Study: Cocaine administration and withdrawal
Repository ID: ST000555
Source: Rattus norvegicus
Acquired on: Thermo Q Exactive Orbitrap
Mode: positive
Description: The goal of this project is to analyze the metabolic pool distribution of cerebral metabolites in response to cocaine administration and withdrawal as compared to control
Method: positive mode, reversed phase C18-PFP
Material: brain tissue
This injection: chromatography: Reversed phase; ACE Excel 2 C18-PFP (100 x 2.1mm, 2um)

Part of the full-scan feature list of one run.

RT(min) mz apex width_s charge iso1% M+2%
0.68 252.1 1.1e5 4 1 20 -
0.68 378.1 1.1e5 2 1 25 -
0.68 233.0 5.6e4 2 - - -
0.68 327.1 5.3e4 3 - - -
0.68 174.2 4.6e4 3 - - -
0.68 464.9 4.5e4 2 - - -
0.68 383.1 4.0e4 3 - - -
0.68 218.1 4.0e4 3 - - -
0.68 371.0 3.3e4 5 1 37 -
0.68 305.3 3.2e4 4 - - -
0.69 187.3 1.2e5 4 - - -
0.69 352.9 1.1e5 3 1 14 23
0.69 465.8 1.0e5 2 - - -
0.69 355.9 9.6e4 3 - - -
0.69 472.7 9.6e4 2 1 26 -
0.69 374.9 8.5e4 2 1 27 22
0.69 268.2 6.2e4 3 - - -
0.69 383.9 4.6e4 2 - - -
0.69 458.6 4.5e4 2 - - -
0.69 338.0 4.4e4 3 - - -
0.69 177.2 4.1e4 2 - - -
0.69 179.1 3.7e4 7 - - -
0.69 346.0 3.7e4 2 - - -
0.69 348.1 3.2e4 2 - - -
0.69 369.0 3.0e4 2 - - -
0.70 181.1 1.3e5 3 - - -
0.70 247.1 9.3e4 3 - - -
0.70 261.1 8.6e4 3 - - -
0.70 159.1 5.1e4 2 - - -
0.70 214.1 4.2e4 2 - - -
0.70 301.4 3.2e4 2 - - -
0.70 302.0 1.1e5 3 - - -
0.70 489.9 8.3e4 2 1 24 -
0.70 131.1 5.6e4 4 - - -
0.70 880.3 3.5e4 2 - - -
0.70 422.8 3.2e4 3 - - -
0.71 529.9 1.2e5 2 1 22 12
0.71 304.2 8.7e4 2 - - -
0.71 522.7 7.4e4 2 - - -
0.71 643.6 7.2e4 2 1 24 -
0.71 180.3 7.0e4 4 - - -
0.71 129.2 6.8e4 2 - - -
0.71 190.1 6.6e4 3 - - -
0.71 262.1 5.2e4 2 - - -
0.71 796.8 4.4e4 2 - - -
0.71 512.1 4.3e4 2 - - -
0.71 115.2 4.2e4 2 - - -
0.71 494.7 3.8e4 2 - - -
0.71 155.2 3.5e4 3 - - -
0.72 196.0 1.3e5 2 - - -
0.72 403.0 6.6e4 2 - - -
0.72 715.9 5.5e4 3 - - -
0.72 323.4 5.3e4 1 - - -
0.72 648.7 4.9e4 2 1 48 -
0.72 342.3 3.8e4 4 - - -
0.72 200.2 3.8e4 6 - - -
0.72 123.2 3.5e4 2 - - -
0.72 228.2 3.5e4 2 - - -
0.72 446.0 1.1e5 2 1 23 -
0.72 328.1 9.5e4 2 1 29 17
0.72 374.2 8.7e4 6 - - -
0.72 787.4 8.2e4 2 - - -
0.72 134.1 5.6e4 3 - - -
0.72 157.2 4.9e4 4 - - -
0.72 665.6 4.5e4 3 - - -
0.72 493.9 4.0e4 2 - - -
0.72 445.3 3.6e4 2 - - -
0.72 787.0 3.4e4 3 - - -
0.73 219.0 9.6e4 2 - - -
0.73 698.7 9.1e4 3 1 38 -
0.73 221.3 4.0e4 4 - - -
0.73 956.8 3.2e4 2 1 81 -
0.74 503.9 9.9e4 3 - - -
0.74 799.7 8.6e4 1 - - -
0.74 303.0 4.2e4 2 - - -
0.74 336.9 1.4e5 2 - - -
0.74 457.3 6.6e4 2 - - -
0.74 472.2 5.4e4 2 1 36 -
0.74 963.8 3.0e4 3 - - -
0.75 207.1 1.4e5 2 - - -
0.75 238.1 8.8e4 5 - - -
0.75 620.0 8.0e4 2 1 21 -
0.75 846.7 7.6e4 3 1 52 18
0.75 239.1 5.6e4 3 - - -
0.75 471.4 4.5e4 2 - - -
0.75 295.9 3.3e4 2 - - -
0.75 460.0 3.2e4 4 1 39 -
0.75 237.1 3.0e4 3 - - -
0.76 161.1 1.2e5 3 - - -
0.76 126.1 7.3e4 4 - - -
0.76 863.4 5.6e4 2 - - -
0.76 726.8 3.0e4 3 - - -
0.76 190.1 9.7e4 2 - - -
0.76 218.1 4.9e4 3 - - -
0.76 863.9 4.0e4 3 1 80 -
0.77 266.1 1.2e5 2 1 20 8
0.77 235.2 1.1e5 2 - - -
0.77 596.5 6.3e4 3 - - -
0.77 236.2 4.4e4 2 - - -
0.77 220.1 3.2e4 2 - - -
0.78 311.1 7.8e4 2 - - -
0.78 564.7 3.6e4 4 - - -
0.78 555.5 3.3e4 2 1 33 -
0.78 399.8 3.0e4 3 - - -
0.78 369.9 6.4e4 2 - - -
0.78 596.9 5.1e4 2 - - -
0.78 314.9 4.5e4 3 1 18 -
0.78 401.0 3.3e4 3 1 44 -
0.78 224.2 3.1e4 3 - - -
0.79 524.7 1.1e5 1 - - -
0.79 562.1 7.2e4 2 1 29 -
0.79 352.9 6.3e4 2 1 39 -
0.79 606.7 5.0e4 2 - - -
0.79 774.8 4.6e4 2 - - -
0.79 536.0 3.1e4 1 - - -
0.80 758.0 6.9e4 3 - - -
0.80 428.0 4.5e4 2 - - -
0.80 315.1 3.9e4 4 1 21 -
0.80 155.2 3.7e4 4 - - -
0.80 428.7 8.4e4 3 1 24 -
0.80 309.0 7.1e4 2 1 14 -
0.80 248.2 3.3e4 4 - - -
0.81 171.1 3.6e4 11 - - -
0.82 678.8 1.0e5 2 1 31 9
0.82 325.0 7.4e4 3 - - -
0.82 602.8 7.2e4 3 1 40 16
0.82 276.3 6.9e4 3 - - -
0.82 990.7 6.3e4 2 - - -
0.82 194.6 5.5e4 4 - - -
0.82 486.0 5.0e4 3 - - -
0.82 348.8 4.7e4 2 1 18 -
0.83 168.1 1.4e5 2 - - -
0.83 809.9 7.9e4 2 1 36 -
0.83 115.2 4.0e4 9 - - -
0.83 577.4 3.4e4 2 1 40 -
0.83 565.1 3.2e4 3 1 19 -
0.83 217.1 3.1e4 6 - - -
0.83 306.1 1.3e5 2 1 15 -
0.85 295.1 4.0e4 3 - - -
0.85 189.1 3.1e4 3 - - -
0.85 212.2 6.4e4 2 - - -
0.87 135.2 3.8e4 16 - - -
0.87 391.1 3.4e4 3 1 31 -
0.88 351.2 8.8e4 2 1 16 -
0.88 130.2 5.9e4 2 - - -
0.88 764.3 5.4e4 3 - - -
0.89 648.8 1.1e5 2 1 33 -
0.89 129.2 8.2e4 2 - - -
0.89 764.8 5.7e4 3 1 27 25
0.89 694.2 3.9e4 2 1 55 -
0.90 267.2 5.6e4 2 1 16 -
0.90 720.0 4.5e4 2 - - -
0.90 249.2 6.1e4 3 1 28 -
0.91 143.2 4.0e4 5 - - -
0.91 182.0 3.1e4 9 - - -
0.92 212.2 3.3e4 2 - - -
0.92 180.1 6.3e4 12 - - -
0.92 391.1 4.5e4 2 - - -
0.92 368.9 4.3e4 2 - - -
0.92 194.2 3.7e4 3 - - -
0.93 257.2 8.2e4 2 1 17 -
0.94 141.1 1.0e5 2 - - -
0.94 256.2 4.4e4 2 - - -
0.94 348.2 3.1e4 2 - - -
0.94 154.1 1.0e5 2 - - -
0.94 207.1 4.8e4 3 - - -
0.94 416.2 4.2e4 2 - - -
0.94 720.0 3.5e4 3 1 58 12
0.95 534.0 1.0e5 2 1 28 8
0.95 261.9 7.7e4 5 - - -
0.95 456.1 3.0e4 3 - - -
0.96 209.2 4.9e4 3 - - -
0.96 177.1 3.9e4 3 - - -
0.96 247.2 3.0e4 3 - - -
0.96 209.9 8.5e4 3 - - -
0.96 360.1 4.3e4 3 - - -
0.97 319.0 3.7e4 2 1 19 -
0.98 360.6 9.8e4 2 1 9 -
0.98 112.2 3.5e4 2 - - -
0.98 388.8 3.4e4 2 1 33 -
0.99 425.0 3.7e4 2 1 28 24
0.99 263.0 3.2e4 2 - - -
0.99 157.1 5.2e4 2 - - -
0.99 265.1 4.9e4 3 - - -
0.99 233.2 3.3e4 5 - - -
1.00 91.2 5.9e4 10 - - -
1.00 946.1 7.2e4 3 1 47 11
1.00 219.2 4.4e4 4 - - -
1.01 182.0 9.2e4 4 - - -
1.01 926.9 4.5e4 4 1 70 -
1.02 148.1 1.1e5 3 - - -
1.02 164.1 8.1e4 4 - - -
1.03 113.1 1.1e5 2 - - -
1.03 217.2 1.0e5 3 1 22 -
1.03 104.2 4.7e4 3 - - -
1.04 845.3 1.4e5 4 - - -
1.04 245.1 6.4e4 2 - - -
1.04 810.9 1.4e5 3 1 27 12
1.04 324.0 5.9e4 2 - - -
1.04 855.8 4.1e4 4 - - -
1.04 243.2 3.5e4 2 - - -
1.05 641.9 1.0e5 2 - - -
1.05 227.5 6.1e4 2 - - -
1.05 454.2 5.6e4 2 1 32 -
1.05 882.0 4.5e4 5 1 49 -
1.05 855.5 3.5e4 5 - - -
1.05 856.3 3.2e4 3 - - -
1.06 162.2 4.1e4 7 - - -
1.06 300.4 3.4e4 3 - - -
1.06 810.2 3.2e4 5 - - -
1.07 338.8 1.4e5 1 1 20 -
1.07 252.3 7.5e4 2 1 25 -
1.07 167.1 5.5e4 7 - - -
1.07 313.9 5.3e4 2 1 28 -
1.07 229.8 3.8e4 2 - - -
1.08 203.2 1.0e5 2 - - -
1.08 168.1 9.4e4 3 - - -
1.08 204.2 8.2e4 2 - - -
1.09 996.6 1.3e5 2 - - -
1.09 344.9 5.0e4 2 - - -
1.09 930.8 3.3e4 2 - - -
1.09 192.3 3.3e4 3 - - -
1.09 929.9 3.2e4 2 - - -
1.09 352.9 8.0e4 2 1 30 -
1.09 933.9 5.0e4 1 - - -
1.09 933.0 3.8e4 3 - - -
1.09 919.2 3.8e4 4 - - -
1.09 261.0 3.2e4 3 - - -
1.09 852.3 3.1e4 1 1 50 -
1.09 850.1 3.0e4 3 - - -
1.10 981.0 7.9e4 1 1 38 -
1.10 933.3 6.6e4 2 - - -
1.10 924.8 6.2e4 2 1 42 -
1.10 505.6 5.0e4 2 - - -
1.10 213.1 3.1e4 21 - - -
1.11 656.4 9.3e4 3 1 51 5
1.11 487.5 4.8e4 2 - - -
1.11 212.3 4.5e4 3 - - -
1.11 917.0 4.4e4 1 1 43 -
1.11 833.3 4.3e4 1 - - -
1.11 672.1 1.1e5 2 - - -
1.11 136.1 9.1e4 2 - - -
1.11 304.0 7.3e4 1 - - -
1.11 984.1 5.4e4 2 - - -
1.11 999.7 4.2e4 3 - - -
1.12 301.8 9.5e4 1 - - -
1.12 907.8 7.4e4 1 1 77 -
1.12 899.8 7.2e4 1 - - -
1.12 296.9 7.1e4 3 - - -
1.12 983.3 5.3e4 2 - - -
1.12 824.2 4.2e4 2 - - -
1.12 533.3 3.1e4 1 - - -
1.12 815.3 3.0e4 2 - - -
1.12 104.2 4.3e4 2 - - -
1.12 293.9 4.0e4 2 - - -
1.13 261.2 8.4e4 2 - - -
1.13 990.1 7.8e4 2 - - -
1.14 250.1 8.0e4 2 - - -
1.14 454.1 7.0e4 2 1 25 14
1.14 262.2 5.2e4 3 1 29 -
1.14 415.5 3.5e4 2 - - -
1.14 677.8 3.4e4 2 - - -
1.14 215.1 3.3e4 4 - - -
1.15 113.2 3.2e4 3 - - -
1.16 88.2 6.1e4 5 - - -
1.16 224.1 5.5e4 8 - - -
1.16 210.0 3.7e4 8 - - -
1.17 80.3 5.7e4 5 - - -
1.19 972.8 4.5e4 10 - - -
1.19 594.3 8.2e4 2 1 17 -
1.19 585.5 3.8e4 3 - - -
1.20 324.0 1.2e5 2 - - -
1.20 228.3 3.9e4 2 - - -
1.20 596.5 3.8e4 3 - - -
1.20 576.7 3.8e4 2 - - -
1.20 603.7 3.7e4 3 - - -
1.21 286.3 3.8e4 2 - - -
1.21 685.2 4.1e4 2 1 57 -
1.22 211.1 3.9e4 3 - - -
1.22 684.4 3.8e4 3 - - -
1.22 657.2 3.7e4 2 - - -
1.23 247.2 3.5e4 4 - - -
1.23 765.4 3.4e4 2 1 68 -
1.23 749.3 3.3e4 3 1 58 -
1.23 325.1 3.2e4 4 1 32 -
1.24 346.2 1.1e5 2 1 16 -
1.24 729.9 9.7e4 2 1 43 -
1.24 258.1 6.3e4 4 - - -
1.24 648.9 5.4e4 3 1 57 -
1.24 144.3 5.1e4 3 - - -
1.24 666.1 4.3e4 3 - - -
1.24 406.2 3.9e4 2 - - -
1.24 810.8 8.7e4 2 1 67 -
1.24 846.8 7.2e4 2 - - -
1.24 819.3 6.9e4 3 - - -
1.24 342.0 4.0e4 3 1 36 -
1.24 839.5 3.8e4 3 1 42 -
1.25 982.8 1.4e5 3 - - -
1.25 981.9 1.3e5 3 - - -
1.25 892.8 5.2e4 3 1 43 15
1.25 892.0 4.4e4 3 - - -
1.25 96.3 4.3e4 5 - - -
1.25 812.4 3.7e4 2 - - -
1.25 927.6 3.2e4 2 - - -
1.25 158.3 3.0e4 3 - - -
1.26 990.5 1.3e5 3 - - -
1.26 985.7 8.6e4 2 - - -
1.26 983.3 7.1e4 2 - - -
1.26 976.9 6.4e4 3 1 63 21
1.26 965.6 5.0e4 2 - - -
1.26 360.1 4.7e4 2 - - -
1.27 147.1 1.4e5 3 - - -
1.27 391.1 1.1e5 3 1 37 -
1.27 478.2 5.9e4 2 1 38 -
1.27 973.9 5.8e4 2 1 98 -
1.27 89.2 3.3e4 19 - - -
1.27 177.1 5.7e4 2 - - -
1.28 330.7 1.2e5 2 - - -
1.28 205.2 6.5e4 3 - - -
1.28 442.2 5.6e4 3 1 17 -
1.28 269.3 4.3e4 2 - - -
1.28 253.2 3.0e4 2 - - -
1.29 368.9 1.4e5 2 1 32 -
1.29 353.7 1.3e5 2 1 24 -
1.29 376.2 6.5e4 2 - - -
1.29 129.3 4.9e4 4 - - -
1.29 200.2 4.1e4 3 - - -
1.29 387.2 1.0e5 2 1 26 7
1.29 279.3 9.6e4 6 - - -
1.29 217.1 3.4e4 11 - - -
1.29 298.1 3.0e4 2 - - -
1.30 222.2 7.9e4 3 - - -
1.30 148.1 7.0e4 5 - - -
1.30 193.2 4.3e4 2 - - -
1.31 673.2 6.8e4 2 - - -
1.31 189.3 4.4e4 3 - - -
1.31 157.2 4.3e4 2 - - -
1.32 261.9 6.1e4 3 - - -
1.32 674.6 5.4e4 2 - - -
1.32 113.2 4.5e4 3 - - -
1.32 917.8 3.6e4 3 - - -
1.32 140.2 3.0e4 2 - - -
1.33 371.0 1.4e5 2 1 28 16
1.33 487.9 7.5e4 2 - - -
1.33 240.3 7.0e4 2 - - -
1.33 425.7 5.2e4 3 1 17 -
1.33 269.2 5.6e4 2 - - -
1.35 206.2 6.7e4 2 - - -
1.35 278.1 1.1e5 2 - - -
1.35 400.0 4.3e4 1 1 43 -
1.36 361.1 1.0e5 2 1 27 11
1.36 201.2 5.1e4 12 - - -
1.36 510.1 4.9e4 2 1 27 -
1.36 255.4 4.9e4 2 - - -
1.36 364.0 3.4e4 9 - - -
1.37 180.2 8.4e4 7 - - -
1.37 101.1 6.3e4 2 - - -
1.37 141.2 4.5e4 5 - - -
1.37 439.6 4.4e4 2 - - -
1.37 313.1 3.5e4 3 - - -
1.37 314.3 3.3e4 2 - - -
1.37 321.8 3.1e4 2 - - -
1.37 383.0 1.1e5 2 1 29 -
1.37 353.6 7.6e4 2 - - -
1.37 408.0 5.3e4 2 - - -
1.37 331.0 3.9e4 2 - - -
1.37 236.1 3.6e4 2 - - -
1.37 324.9 3.3e4 2 - - -
1.38 258.0 7.5e4 2 - - -
1.38 218.1 6.2e4 2 - - -
1.38 311.0 4.7e4 3 - - -
1.38 161.3 4.3e4 7 - - -
1.38 226.2 4.1e4 2 - - -
1.38 401.9 3.9e4 2 - - -
1.38 322.8 3.4e4 2 - - -
1.38 253.0 3.2e4 3 - - -
1.38 287.1 3.1e4 3 - - -
1.39 357.2 5.3e4 2 1 25 22
1.39 364.8 8.7e4 2 - - -
1.39 221.1 3.9e4 3 - - -
1.40 164.1 1.3e5 2 1 20 -
1.40 346.1 1.0e5 2 1 27 -
1.40 259.1 6.4e4 2 - - -
1.40 230.2 3.3e4 2 - - -
1.41 260.2 1.4e5 2 1 25 -
1.41 146.2 7.9e4 17 - - -
1.41 208.1 5.2e4 2 - - -
1.41 96.0 4.8e4 2 - - -
1.41 288.9 4.7e4 4 - - -
1.41 397.0 4.2e4 2 - - -
1.41 210.0 3.8e4 6 - - -
1.41 305.4 3.3e4 5 - - -
1.41 360.0 7.1e4 2 - - -
1.41 343.1 4.4e4 2 - - -
1.42 175.1 8.1e4 2 - - -
1.42 117.2 3.6e4 7 - - -
1.42 190.1 3.3e4 3 - - -
1.42 219.1 3.1e4 2 - - -
1.43 247.1 4.3e4 2 - - -
1.43 176.2 4.2e4 3 - - -
